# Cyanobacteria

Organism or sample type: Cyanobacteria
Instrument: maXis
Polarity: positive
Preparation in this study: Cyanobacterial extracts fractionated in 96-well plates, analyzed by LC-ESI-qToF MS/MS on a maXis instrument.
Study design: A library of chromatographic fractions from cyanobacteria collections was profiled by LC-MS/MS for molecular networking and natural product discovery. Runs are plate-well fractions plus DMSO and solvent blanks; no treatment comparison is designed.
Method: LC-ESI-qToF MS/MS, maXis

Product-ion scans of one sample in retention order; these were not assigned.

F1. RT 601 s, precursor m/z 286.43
45.40:0.05 | 93.08:0.05 | 121.10:0.05 | 144.10:0.06 | 147.00:0.06
149.06:0.05 | 220.94:0.10 | 227.13:0.04 | 243.89:0.04 | 244.88:0.04
256.27:0.05 | 268.29:0.05 | 284.24:0.05 | 284.29:0.28 | 286.17:0.06
286.26:0.04 | 286.31:1.00 | 286.73:0.03

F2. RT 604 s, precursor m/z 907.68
46.19:0.05 | 48.06:0.06 | 116.05:0.16 | 144.18:0.06 | 158.96:0.10
172.11:0.89 | 173.12:0.20 | 174.11:0.09 | 175.12:0.08 | 218.10:0.08
226.95:0.16 | 362.93:0.14 | 365.05:0.06 | 413.26:0.08 | 439.13:0.20
440.13:0.08 | 441.13:0.06 | 442.14:0.06 | 485.12:1.00 | 486.12:0.30
487.12:0.51 | 488.12:0.14 | 489.11:0.12 | 500.36:0.05 | 634.89:0.06
702.88:0.06 | 772.82:0.05 | 829.77:0.05

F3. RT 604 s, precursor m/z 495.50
90.98:0.04 | 158.96:0.16 | 159.98:0.05 | 226.95:0.14 | 242.29:0.04
243.29:0.04 | 249.03:0.04 | 294.94:0.03 | 336.10:0.04 | 356.92:0.04
362.92:0.07 | 381.30:0.03 | 400.51:0.04 | 401.59:0.04 | 412.89:0.03
415.28:0.04 | 430.92:0.04 | 438.24:0.04 | 453.19:0.04 | 491.26:0.03
492.55:0.09 | 493.52:0.04 | 493.54:0.04 | 493.56:0.03 | 495.30:1.00
495.39:0.04 | 495.57:0.18 | 495.83:0.03

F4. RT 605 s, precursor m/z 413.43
57.28:0.08 | 134.10:0.07 | 171.01:0.07 | 242.28:0.06 | 294.24:0.05
297.90:0.06 | 301.14:0.19 | 306.89:0.07 | 317.06:0.05 | 323.11:0.05
357.24:0.05 | 366.84:0.05 | 371.16:0.07 | 398.11:0.05 | 410.47:0.16
410.52:0.07 | 411.06:0.06 | 411.32:0.11 | 411.48:0.08 | 413.15:0.06
413.21:0.08 | 413.27:1.00 | 413.47:0.05 | 413.75:0.05

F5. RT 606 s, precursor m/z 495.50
46.99:0.03 | 90.97:0.05 | 158.96:0.05 | 171.04:0.02 | 190.88:0.03
204.58:0.03 | 225.10:0.03 | 226.95:0.13 | 242.16:0.03 | 270.31:0.03
284.11:0.02 | 294.94:0.02 | 320.49:0.02 | 326.34:0.03 | 357.90:0.03
362.93:0.08 | 413.46:0.03 | 430.89:0.03 | 443.33:0.03 | 492.57:0.02
493.05:0.02 | 493.22:0.03 | 493.33:0.02 | 493.55:0.03 | 495.30:1.00
495.57:0.29 | 495.84:0.03

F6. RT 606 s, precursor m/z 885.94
158.96:0.03 | 226.95:0.12 | 226.98:0.03 | 242.93:0.04 | 301.14:0.04
362.93:0.03 | 397.96:0.05 | 413.26:0.44 | 414.27:0.10 | 444.88:0.04
449.32:0.04 | 484.77:0.03 | 486.26:0.03 | 491.37:0.04 | 494.56:0.19
495.25:0.03 | 495.30:1.00 | 495.56:0.05 | 496.30:0.34 | 496.56:0.04
497.03:0.03 | 497.30:0.07 | 498.95:0.03 | 793.54:0.03 | 826.52:0.03
853.65:0.04 | 882.59:0.04 | 885.57:0.05

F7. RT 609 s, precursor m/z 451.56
171.01:0.04 | 215.05:0.03 | 226.95:0.03 | 238.91:0.04 | 250.88:0.04
283.21:0.03 | 301.14:0.04 | 313.36:0.03 | 318.90:0.04 | 336.83:0.03
351.93:0.03 | 356.78:0.03 | 358.23:0.06 | 373.74:0.03 | 379.21:0.04
380.23:0.03 | 382.84:0.03 | 383.28:0.04 | 384.90:0.03 | 386.19:0.03
386.63:0.03 | 413.21:0.04 | 413.26:0.65 | 414.27:0.06 | 449.00:0.04
449.07:0.03 | 449.37:0.04 | 451.38:1.00

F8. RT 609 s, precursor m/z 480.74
157.00:0.08 | 172.11:0.08 | 226.99:0.11 | 230.59:0.07 | 246.41:0.08
326.09:0.10 | 329.15:0.07 | 343.12:0.10 | 359.21:0.07 | 389.19:0.08
406.70:0.08 | 413.26:0.29 | 414.27:0.08 | 416.28:0.07 | 439.13:0.09
445.92:0.10 | 478.36:0.07 | 478.74:0.07 | 480.55:1.00

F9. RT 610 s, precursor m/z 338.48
45.57:0.10 | 87.26:0.11 | 96.84:0.11 | 106.79:0.10 | 109.10:0.10
114.09:0.09 | 121.10:0.12 | 128.10:0.09 | 133.98:0.12 | 142.12:0.11
165.16:0.10 | 181.16:0.09 | 191.05:0.13 | 208.11:0.12 | 209.20:0.09
227.21:0.11 | 240.23:0.11 | 254.29:0.12 | 256.92:0.10 | 270.97:0.10
287.14:0.11 | 296.29:0.10 | 303.30:0.16 | 319.29:0.11 | 321.31:0.19
336.14:0.09 | 338.20:0.09 | 338.34:1.00

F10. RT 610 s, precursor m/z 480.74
116.05:0.10 | 166.05:0.08 | 172.11:0.25 | 189.02:0.11 | 203.01:0.08
224.26:0.08 | 242.93:0.10 | 243.79:0.08 | 256.30:0.08 | 257.31:0.10
366.89:0.07 | 389.86:0.08 | 411.10:0.08 | 413.27:0.24 | 420.69:0.07
440.19:0.07 | 442.20:0.08 | 480.55:1.00 | 480.70:0.07

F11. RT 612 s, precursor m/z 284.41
51.25:0.02 | 63.63:0.02 | 69.45:0.02 | 72.84:0.02 | 98.97:0.02
110.44:0.02 | 135.11:0.02 | 162.61:0.02 | 206.06:0.02 | 216.92:0.02
223.87:0.02 | 259.13:0.02 | 261.89:0.02 | 266.29:0.02 | 284.07:0.02
284.29:1.00

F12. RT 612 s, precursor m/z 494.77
151.12:0.05 | 157.08:0.06 | 158.96:0.05 | 186.99:0.07 | 209.88:0.07
226.95:0.29 | 268.32:0.05 | 270.28:0.07 | 312.84:0.05 | 354.83:0.06
362.92:0.09 | 362.98:0.07 | 404.98:0.05 | 414.27:0.05 | 426.22:0.05
430.91:0.07 | 492.28:0.05 | 492.55:0.16 | 494.43:0.06 | 494.57:1.00

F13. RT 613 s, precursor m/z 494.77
89.93:0.05 | 126.77:0.05 | 137.17:0.04 | 153.76:0.05 | 158.96:0.05
184.89:0.05 | 220.93:0.06 | 226.95:0.14 | 265.00:0.08 | 270.32:0.04
278.21:0.05 | 288.92:0.08 | 290.92:0.05 | 357.15:0.04 | 362.92:0.07
368.14:0.06 | 395.29:0.05 | 428.33:0.04 | 445.85:0.05 | 451.32:0.04
477.32:0.05 | 489.82:0.05 | 492.55:0.23 | 494.51:0.05 | 494.57:1.00

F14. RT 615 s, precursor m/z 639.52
100.52:0.08 | 158.96:0.07 | 179.07:0.08 | 185.13:0.07 | 226.95:0.16
228.95:0.07 | 249.15:0.06 | 249.18:0.07 | 270.17:0.06 | 283.26:0.06
362.92:0.14 | 369.17:0.08 | 371.16:0.07 | 413.26:0.07 | 414.28:0.06
430.90:0.11 | 434.88:0.07 | 438.75:0.06 | 566.88:0.07 | 573.86:0.07
600.87:0.06 | 602.22:0.06 | 621.44:0.07 | 621.63:0.06 | 636.39:0.07
637.38:0.09 | 639.26:1.00 | 639.41:0.08

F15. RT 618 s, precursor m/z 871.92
158.96:0.07 | 200.96:0.04 | 208.96:0.05 | 226.95:0.38 | 356.91:0.04
362.93:0.04 | 378.93:0.04 | 430.91:0.06 | 447.92:0.05 | 466.53:0.04
480.08:0.04 | 480.55:0.04 | 498.92:0.05 | 533.26:0.19 | 534.25:0.12
566.89:0.07 | 592.27:0.25 | 593.27:0.83 | 594.28:0.19 | 595.28:0.06
640.30:0.05 | 682.10:0.05 | 736.90:0.04 | 867.59:0.06 | 868.57:0.05
869.58:0.05 | 869.68:0.05 | 871.57:1.00

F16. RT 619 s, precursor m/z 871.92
226.95:0.15 | 264.12:0.05 | 305.17:0.05 | 365.06:0.05 | 413.26:0.04
430.91:0.12 | 469.31:0.04 | 472.86:0.05 | 480.54:0.10 | 498.91:0.11
529.11:0.05 | 533.25:0.17 | 534.26:0.08 | 535.25:0.09 | 566.88:0.14
567.89:0.06 | 592.27:0.22 | 593.27:0.63 | 594.28:0.29 | 595.28:0.12
607.87:0.05 | 702.86:0.07 | 723.07:0.05 | 760.75:0.06 | 814.37:0.05
868.57:0.05 | 870.37:0.05 | 871.57:1.00

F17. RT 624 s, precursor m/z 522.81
182.89:0.04 | 184.38:0.05 | 184.89:0.08 | 185.89:0.05 | 226.95:0.04
252.87:0.05 | 270.28:0.06 | 281.26:0.06 | 283.17:0.05 | 294.87:0.06
304.90:0.05 | 317.90:0.05 | 321.87:0.04 | 322.87:0.05 | 388.85:0.05
412.80:0.04 | 446.37:0.05 | 464.51:0.05 | 488.33:0.06 | 489.30:0.05
489.80:0.05 | 495.20:0.05 | 495.90:0.05 | 499.93:0.05 | 519.34:0.04
520.83:0.05 | 522.59:1.00 | 522.66:0.12

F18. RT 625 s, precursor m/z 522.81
73.30:0.04 | 115.98:0.04 | 184.89:0.07 | 201.60:0.04 | 226.95:0.05
240.27:0.03 | 253.88:0.04 | 270.31:0.04 | 271.32:0.03 | 306.90:0.03
320.86:0.16 | 321.87:0.05 | 347.17:0.03 | 388.85:0.07 | 423.92:0.03
424.49:0.03 | 430.91:0.04 | 453.17:0.04 | 480.51:0.03 | 483.26:0.03
488.32:0.04 | 489.31:0.04 | 491.31:0.03 | 512.49:0.04 | 513.45:0.04
520.58:0.06 | 521.29:0.04 | 522.60:1.00

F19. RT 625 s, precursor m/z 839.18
158.96:0.06 | 163.08:0.06 | 200.95:0.07 | 203.76:0.07 | 226.36:0.08
226.95:1.00 | 228.95:0.08 | 307.16:0.06 | 320.86:0.06 | 342.34:0.07
351.23:0.06 | 352.90:0.06 | 362.93:0.14 | 362.97:0.07 | 363.93:0.07
402.91:0.06 | 430.92:0.20 | 442.86:0.06 | 496.92:0.06 | 504.32:0.07
510.29:0.06 | 515.92:0.08 | 566.89:0.23 | 634.88:0.13 | 702.86:0.24
770.87:0.13 | 837.37:0.06 | 837.55:0.17

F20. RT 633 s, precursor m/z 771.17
87.68:0.07 | 135.05:0.06 | 158.96:0.16 | 188.06:0.05 | 226.11:0.08
226.95:1.00 | 235.13:0.05 | 263.13:0.06 | 272.98:0.05 | 294.94:0.06
337.09:0.05 | 359.04:0.06 | 362.92:0.26 | 396.22:0.06 | 430.91:0.37
431.91:0.05 | 432.92:0.15 | 473.81:0.06 | 498.90:0.68 | 500.90:0.08
522.42:0.05 | 566.88:0.25 | 604.78:0.06 | 634.87:0.16 | 701.40:0.10
702.87:0.09 | 703.93:0.05 | 770.85:0.08

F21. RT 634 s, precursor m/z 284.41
80.08:0.05 | 95.08:0.06 | 103.07:0.06 | 109.10:0.05 | 116.78:0.05
132.99:0.05 | 149.13:0.06 | 155.18:0.06 | 165.16:0.07 | 177.16:0.06
189.43:0.05 | 201.53:0.06 | 204.86:0.05 | 209.18:0.06 | 217.11:0.04
217.68:0.08 | 218.98:0.05 | 219.05:0.06 | 221.23:0.05 | 243.88:0.05
257.25:0.05 | 258.25:0.07 | 275.25:0.05 | 282.28:0.04 | 284.29:1.00
284.36:0.06 | 284.39:0.05

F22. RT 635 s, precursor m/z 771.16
86.45:0.07 | 90.98:0.09 | 103.89:0.09 | 110.50:0.07 | 158.96:0.21
226.95:1.00 | 228.96:0.07 | 246.02:0.08 | 267.12:0.09 | 267.97:0.07
315.09:0.07 | 319.15:0.08 | 353.97:0.07 | 362.92:0.33 | 364.88:0.07
378.21:0.07 | 399.21:0.08 | 403.24:0.07 | 430.91:0.39 | 433.88:0.07
498.86:0.10 | 498.90:0.20 | 544.74:0.07 | 566.88:0.28 | 634.87:0.15
693.40:0.09 | 702.87:0.11 | 771.49:0.11

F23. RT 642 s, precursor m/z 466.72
48.08:0.02 | 158.96:0.02 | 162.94:0.02 | 184.89:0.03 | 192.41:0.02
214.26:0.02 | 216.92:0.02 | 226.95:0.04 | 228.90:0.02 | 242.28:0.03
245.23:0.02 | 281.14:0.02 | 283.14:0.02 | 284.81:0.03 | 302.91:0.02
309.71:0.02 | 329.24:0.02 | 331.11:0.02 | 331.86:0.02 | 376.83:0.02
382.22:0.02 | 399.29:0.02 | 400.99:0.02 | 411.95:0.02 | 432.27:0.02
466.54:1.00 | 466.82:0.05 | 467.03:0.02

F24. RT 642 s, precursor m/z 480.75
228.27:0.04 | 242.24:0.04 | 242.29:0.04 | 243.27:0.04 | 247.39:0.04
254.29:0.07 | 259.90:0.04 | 266.90:0.04 | 270.32:0.04 | 323.66:0.04
344.88:0.04 | 356.01:0.04 | 363.88:0.04 | 371.17:0.04 | 405.86:0.04
411.24:0.05 | 427.97:0.05 | 441.29:0.13 | 442.30:0.08 | 442.33:0.06
447.07:0.04 | 450.24:0.05 | 463.67:0.05 | 478.53:0.04 | 478.76:0.03
480.35:0.04 | 480.55:1.00

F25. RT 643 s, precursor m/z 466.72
73.21:0.02 | 127.15:0.02 | 166.61:0.02 | 175.92:0.01 | 221.15:0.02
226.95:0.05 | 226.98:0.01 | 240.27:0.01 | 242.28:0.03 | 246.92:0.02
258.89:0.02 | 266.14:0.01 | 270.31:0.02 | 276.05:0.02 | 312.27:0.02
352.82:0.02 | 362.93:0.06 | 391.68:0.01 | 392.89:0.01 | 403.15:0.02
422.39:0.01 | 430.91:0.02 | 452.67:0.01 | 464.40:0.01 | 464.52:0.02
466.53:1.00 | 466.70:0.02 | 466.82:0.02

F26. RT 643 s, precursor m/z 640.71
90.97:0.04 | 176.03:0.04 | 185.13:0.04 | 223.15:0.04 | 226.99:0.04
237.03:0.04 | 283.97:0.03 | 289.17:0.04 | 298.97:0.04 | 312.30:0.04
362.93:0.04 | 371.18:0.04 | 438.52:0.04 | 445.32:0.05 | 485.42:0.04
499.47:0.04 | 508.05:0.04 | 570.85:0.04 | 581.97:0.05 | 606.41:0.04
611.40:0.04 | 620.66:0.04 | 637.96:0.04 | 638.23:0.04 | 638.48:0.06
640.44:1.00 | 640.61:0.08 | 640.95:0.66

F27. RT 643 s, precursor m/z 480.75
140.07:0.05 | 226.95:0.05 | 228.23:0.03 | 228.28:0.04 | 258.31:0.03
263.04:0.05 | 291.19:0.04 | 320.36:0.04 | 346.90:0.04 | 348.84:0.03
354.83:0.03 | 363.22:0.04 | 413.27:0.03 | 430.91:0.04 | 441.30:0.03
442.30:0.05 | 447.06:0.05 | 461.42:0.04 | 475.65:0.03 | 480.55:1.00
480.89:0.03 | 480.96:0.04

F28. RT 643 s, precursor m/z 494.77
99.04:0.04 | 115.67:0.05 | 136.24:0.04 | 158.96:0.10 | 162.05:0.04
184.88:0.05 | 190.90:0.04 | 201.87:0.04 | 221.25:0.04 | 226.95:0.26
231.02:0.04 | 252.87:0.04 | 265.49:0.04 | 271.00:0.04 | 294.00:0.04
295.82:0.05 | 323.25:0.04 | 334.06:0.04 | 362.92:0.09 | 425.13:0.05
429.25:0.04 | 430.91:0.07 | 453.80:0.04 | 454.22:0.04 | 470.13:0.04
489.81:0.04 | 492.55:0.10 | 494.56:1.00

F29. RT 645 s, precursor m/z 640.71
158.96:0.04 | 200.96:0.02 | 207.13:0.02 | 226.95:0.05 | 233.18:0.03
247.04:0.02 | 267.12:0.02 | 272.20:0.02 | 298.91:0.02 | 301.21:0.02
362.92:0.07 | 371.16:0.02 | 425.19:0.02 | 432.91:0.02 | 488.76:0.03
498.90:0.08 | 507.13:0.03 | 575.28:0.02 | 600.76:0.02 | 611.42:0.03
634.87:0.03 | 637.87:0.02 | 637.96:0.08 | 638.46:0.06 | 638.96:0.02
640.44:1.00 | 640.58:0.04 | 640.94:0.93

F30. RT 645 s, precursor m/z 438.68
158.96:0.04 | 186.88:0.09 | 214.26:0.06 | 236.04:0.05 | 247.09:0.04
263.93:0.05 | 323.48:0.04 | 370.17:0.04 | 371.16:0.09 | 372.16:0.04
373.16:0.04 | 389.18:0.04 | 399.20:0.04 | 436.39:0.03 | 436.46:0.04
438.50:1.00

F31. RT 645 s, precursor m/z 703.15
73.48:0.08 | 158.96:0.37 | 197.96:0.08 | 214.10:0.08 | 226.95:0.69
269.18:0.09 | 277.16:0.10 | 298.90:0.09 | 362.92:0.27 | 363.94:0.14
380.32:0.09 | 425.22:0.08 | 425.53:0.09 | 430.91:1.00 | 431.91:0.09
465.14:0.09 | 466.55:0.10 | 495.75:0.09 | 498.90:0.26 | 499.89:0.08
507.16:0.08 | 521.16:0.09 | 566.90:0.16 | 634.87:0.12 | 700.00:0.09
700.62:0.08 | 701.43:0.16 | 703.39:0.08

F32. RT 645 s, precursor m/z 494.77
45.90:0.06 | 158.96:0.05 | 225.65:0.05 | 226.95:0.41 | 242.29:0.06
242.84:0.06 | 288.92:0.04 | 291.34:0.05 | 294.94:0.07 | 302.37:0.05
336.81:0.06 | 357.15:0.12 | 360.94:0.05 | 362.93:0.06 | 401.62:0.05
404.24:0.05 | 425.13:0.07 | 430.90:0.09 | 453.78:0.08 | 460.78:0.04
473.81:0.04 | 480.54:0.04 | 491.80:0.04 | 492.55:0.07 | 494.38:0.04
494.56:1.00 | 494.66:0.05

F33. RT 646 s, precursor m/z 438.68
135.06:0.02 | 140.16:0.02 | 158.97:0.02 | 161.12:0.02 | 161.98:0.02
214.26:0.04 | 242.28:0.02 | 246.53:0.02 | 252.59:0.02 | 270.31:0.02
271.11:0.03 | 291.58:0.02 | 300.45:0.02 | 318.69:0.03 | 326.16:0.02
360.32:0.02 | 362.82:0.02 | 371.16:0.08 | 372.17:0.02 | 373.15:0.03
399.25:0.02 | 422.03:0.02 | 426.39:0.02 | 436.49:0.03 | 438.31:0.02
438.37:0.02 | 438.50:1.00 | 438.97:0.02

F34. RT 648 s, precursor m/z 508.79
143.86:0.08 | 158.96:0.08 | 170.10:0.10 | 184.89:0.11 | 202.81:0.11
204.88:0.09 | 226.95:0.11 | 244.52:0.09 | 254.28:0.08 | 256.29:0.08
258.27:0.09 | 282.31:0.09 | 294.94:0.10 | 308.89:0.13 | 318.81:0.11
371.16:0.16 | 373.16:0.08 | 414.78:0.09 | 437.89:0.08 | 439.15:0.15
465.20:0.13 | 470.30:0.09 | 498.46:0.08 | 499.83:0.09 | 506.28:0.12
508.40:0.09 | 508.58:1.00 | 508.83:0.09

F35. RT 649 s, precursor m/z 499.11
158.96:0.25 | 184.88:0.06 | 202.90:0.07 | 213.56:0.07 | 216.21:0.07
226.72:0.07 | 226.95:1.00 | 227.95:0.06 | 228.96:0.07 | 232.91:0.06
292.96:0.05 | 294.93:0.07 | 295.03:0.06 | 318.94:0.06 | 319.80:0.06
362.93:0.24 | 379.14:0.05 | 400.58:0.06 | 425.84:0.07 | 430.92:0.11
431.93:0.05 | 457.39:0.06 | 496.32:0.14 | 496.36:0.06 | 496.57:0.13
496.81:0.08 | 497.53:0.09 | 499.34:0.10

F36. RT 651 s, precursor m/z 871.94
158.96:0.02 | 226.95:0.09 | 228.61:0.01 | 362.93:0.04 | 430.91:0.02
459.22:0.03 | 498.91:0.03 | 519.23:0.01 | 520.25:0.02 | 533.25:0.16
534.26:0.05 | 535.26:0.01 | 566.89:0.04 | 567.90:0.03 | 592.27:0.26
593.27:0.64 | 593.41:0.02 | 594.28:0.21 | 594.92:0.01 | 595.28:0.05
634.86:0.02 | 702.86:0.03 | 770.84:0.01 | 838.84:0.02 | 869.56:0.01
871.57:1.00

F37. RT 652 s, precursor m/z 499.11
135.05:0.08 | 158.96:0.36 | 184.90:0.09 | 188.08:0.10 | 226.95:1.00
227.95:0.17 | 243.28:0.08 | 252.89:0.10 | 291.63:0.09 | 294.94:0.20
320.87:0.09 | 327.26:0.08 | 362.92:0.49 | 375.28:0.10 | 385.65:0.09
408.48:0.08 | 430.91:0.14 | 433.32:0.09 | 455.32:0.10 | 466.31:0.08
496.32:0.10 | 496.57:0.32 | 496.84:0.09 | 497.34:0.14 | 497.57:0.09
498.90:0.08 | 499.16:0.08 | 499.33:0.09

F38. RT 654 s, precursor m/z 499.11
76.82:0.06 | 90.92:0.06 | 158.96:0.15 | 184.89:0.05 | 185.89:0.06
226.95:1.00 | 226.99:0.05 | 227.95:0.11 | 228.95:0.08 | 252.89:0.05
293.87:0.05 | 294.93:0.12 | 320.86:0.11 | 329.24:0.07 | 362.92:0.21
388.85:0.07 | 424.19:0.06 | 430.93:0.05 | 435.96:0.05 | 455.31:0.05
495.33:0.05 | 495.84:0.14 | 496.32:0.12 | 496.57:0.09 | 496.83:0.05
497.06:0.05 | 497.33:0.08 | 499.33:0.06

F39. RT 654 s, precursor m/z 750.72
130.04:0.07 | 158.96:0.07 | 226.95:0.17 | 235.11:0.08 | 283.06:0.08
294.93:0.07 | 352.80:0.08 | 362.93:0.07 | 407.26:0.07 | 430.92:0.13
456.84:0.08 | 457.83:0.08 | 546.79:0.07 | 552.11:0.07 | 592.82:0.07
602.33:0.08 | 693.36:0.10 | 703.13:0.08 | 709.38:1.00 | 710.38:0.36
711.38:0.44 | 712.38:0.17 | 746.85:0.07 | 747.53:0.07 | 747.87:0.07
748.78:0.07 | 748.85:0.07 | 750.49:0.08

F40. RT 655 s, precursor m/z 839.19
147.21:0.12 | 149.13:0.08 | 158.06:0.10 | 158.96:0.17 | 219.09:0.09
226.95:1.00 | 227.95:0.09 | 228.95:0.16 | 294.94:0.10 | 346.81:0.09
352.18:0.10 | 362.93:0.26 | 369.19:0.09 | 430.91:0.14 | 498.91:0.14
500.93:0.09 | 530.50:0.11 | 560.40:0.10 | 566.88:0.29 | 567.88:0.14
573.15:0.10 | 634.88:0.24 | 702.87:0.27 | 704.87:0.09 | 740.52:0.10
747.68:0.10 | 838.83:0.09 | 839.57:0.09

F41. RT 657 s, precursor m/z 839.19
118.95:0.09 | 158.96:0.33 | 226.95:1.00 | 227.96:0.10 | 236.84:0.09
243.94:0.09 | 301.17:0.08 | 358.23:0.08 | 362.92:0.26 | 385.17:0.10
404.92:0.08 | 430.91:0.34 | 437.17:0.09 | 441.28:0.09 | 446.40:0.09
498.90:0.20 | 526.97:0.08 | 561.20:0.09 | 566.89:0.55 | 593.80:0.09
634.87:0.21 | 702.86:0.32 | 703.87:0.11 | 766.02:0.09 | 766.70:0.10
793.02:0.09 | 836.57:0.08 | 837.56:0.16

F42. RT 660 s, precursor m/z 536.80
55.90:0.10 | 129.98:0.10 | 226.95:0.13 | 252.87:0.10 | 268.98:0.11
271.32:0.09 | 274.81:0.13 | 283.26:0.10 | 284.63:0.10 | 318.79:0.09
336.92:0.16 | 368.39:0.10 | 371.16:0.14 | 381.30:0.11 | 400.80:0.09
420.80:0.11 | 438.51:0.11 | 441.29:0.12 | 453.79:0.09 | 454.90:0.10
466.84:0.10 | 471.79:0.24 | 489.80:0.16 | 498.98:0.10 | 500.28:0.15
534.32:0.09 | 534.56:0.09 | 536.57:1.00

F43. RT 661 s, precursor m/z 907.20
72.08:0.09 | 158.96:0.18 | 226.95:1.00 | 227.95:0.18 | 268.25:0.07
322.86:0.07 | 362.93:0.16 | 363.93:0.15 | 407.52:0.06 | 430.91:0.08
442.30:0.06 | 491.35:0.11 | 498.91:0.06 | 532.86:0.06 | 544.85:0.07
566.89:0.29 | 598.91:0.08 | 634.88:0.22 | 635.89:0.11 | 661.56:0.09
670.80:0.06 | 702.97:0.09 | 746.77:0.07 | 770.85:0.25 | 829.84:0.06
838.84:0.06 | 845.70:0.07 | 865.26:0.06

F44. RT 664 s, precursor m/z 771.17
90.97:0.15 | 158.96:0.28 | 158.99:0.08 | 226.95:1.00 | 231.42:0.07
268.97:0.06 | 271.73:0.09 | 295.94:0.07 | 358.96:0.07 | 362.93:0.28
363.94:0.06 | 425.14:0.08 | 430.91:0.30 | 483.25:0.06 | 498.90:0.45
499.90:0.11 | 532.13:0.06 | 566.89:0.24 | 614.63:0.07 | 626.69:0.06
634.88:0.12 | 635.87:0.09 | 670.96:0.07 | 696.38:0.07 | 700.00:0.07
702.87:0.08 | 770.85:0.08 | 771.49:0.11

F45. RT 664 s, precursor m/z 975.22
158.96:0.18 | 226.95:1.00 | 242.92:0.10 | 311.28:0.09 | 315.22:0.11
362.93:0.23 | 362.98:0.10 | 364.93:0.09 | 368.78:0.10 | 430.91:0.24
431.92:0.18 | 432.91:0.14 | 457.96:0.09 | 479.03:0.09 | 483.26:0.10
494.57:0.10 | 542.52:0.09 | 566.89:0.26 | 634.87:0.26 | 636.32:0.09
678.36:0.09 | 702.87:0.35 | 770.84:0.19 | 837.13:0.11 | 838.84:0.20
890.99:0.10 | 906.83:0.09 | 944.63:0.09

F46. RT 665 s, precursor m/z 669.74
158.96:0.05 | 163.12:0.02 | 185.63:0.02 | 216.92:0.02 | 226.95:0.24
279.10:0.02 | 294.94:0.03 | 310.00:0.02 | 345.21:0.03 | 362.92:0.17
429.27:0.02 | 430.91:0.16 | 431.91:0.02 | 469.37:0.02 | 498.90:0.06
556.94:0.02 | 599.41:0.03 | 605.78:0.02 | 640.43:0.04 | 658.96:0.02
659.05:0.03 | 667.40:0.04 | 667.49:0.03 | 667.77:0.03 | 669.40:0.05
669.46:1.00 | 669.85:0.02 | 669.96:0.67

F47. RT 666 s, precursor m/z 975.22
47.20:0.09 | 84.00:0.09 | 120.50:0.09 | 218.10:0.09 | 226.95:1.00
294.93:0.13 | 362.92:0.57 | 378.91:0.13 | 386.86:0.09 | 425.32:0.09
430.91:0.31 | 463.21:0.09 | 498.89:0.11 | 530.86:0.09 | 556.86:0.09
566.88:0.33 | 584.84:0.13 | 634.88:0.11 | 702.86:0.50 | 703.86:0.13
734.88:0.09 | 770.85:0.12 | 838.85:0.22 | 839.84:0.10 | 842.18:0.09
852.82:0.09 | 906.80:0.12 | 974.82:0.14

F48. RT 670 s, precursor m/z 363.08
45.27:0.05 | 55.21:0.06 | 70.61:0.05 | 71.16:0.05 | 113.12:0.08
155.22:0.04 | 158.96:0.89 | 160.97:0.05 | 161.11:0.05 | 173.03:0.05
174.31:0.05 | 178.09:0.05 | 184.89:0.05 | 200.00:0.04 | 216.43:0.05
218.59:0.05 | 221.94:0.04 | 226.95:1.00 | 227.07:0.05 | 227.95:0.13
228.95:0.04 | 340.96:0.05 | 360.32:0.08 | 361.20:0.08 | 361.23:0.04
363.20:0.04 | 363.24:0.16 | 363.29:0.05

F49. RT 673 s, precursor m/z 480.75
101.91:0.06 | 116.05:0.05 | 188.10:0.05 | 212.17:0.07 | 223.04:0.05
256.30:0.09 | 271.29:0.07 | 291.23:0.06 | 320.87:0.05 | 325.19:0.05
325.93:0.06 | 353.28:0.05 | 371.16:0.04 | 381.30:0.05 | 408.38:0.04
444.30:0.07 | 450.25:0.05 | 458.75:0.05 | 478.52:0.07 | 479.23:0.05
480.55:1.00 | 481.01:0.03

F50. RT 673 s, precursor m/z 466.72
176.96:0.06 | 195.04:0.05 | 219.00:0.04 | 219.09:0.04 | 226.94:0.04
227.95:0.05 | 242.28:0.09 | 256.27:0.05 | 362.92:0.04 | 438.67:0.04
464.26:0.04 | 464.51:0.05 | 466.43:0.05 | 466.53:1.00 | 466.83:0.10
466.94:0.07

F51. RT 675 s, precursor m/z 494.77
155.81:0.01 | 158.96:0.02 | 226.95:0.12 | 242.16:0.01 | 242.28:0.01
245.81:0.01 | 252.01:0.01 | 270.31:0.01 | 271.32:0.01 | 294.94:0.01
330.18:0.01 | 354.17:0.01 | 360.92:0.01 | 362.92:0.01 | 371.27:0.01
425.13:0.01 | 430.91:0.01 | 447.80:0.01 | 453.93:0.01 | 456.32:0.01
471.79:0.01 | 473.39:0.01 | 489.79:0.01 | 490.56:0.01 | 492.55:0.02
492.75:0.01 | 492.90:0.01 | 494.57:1.00
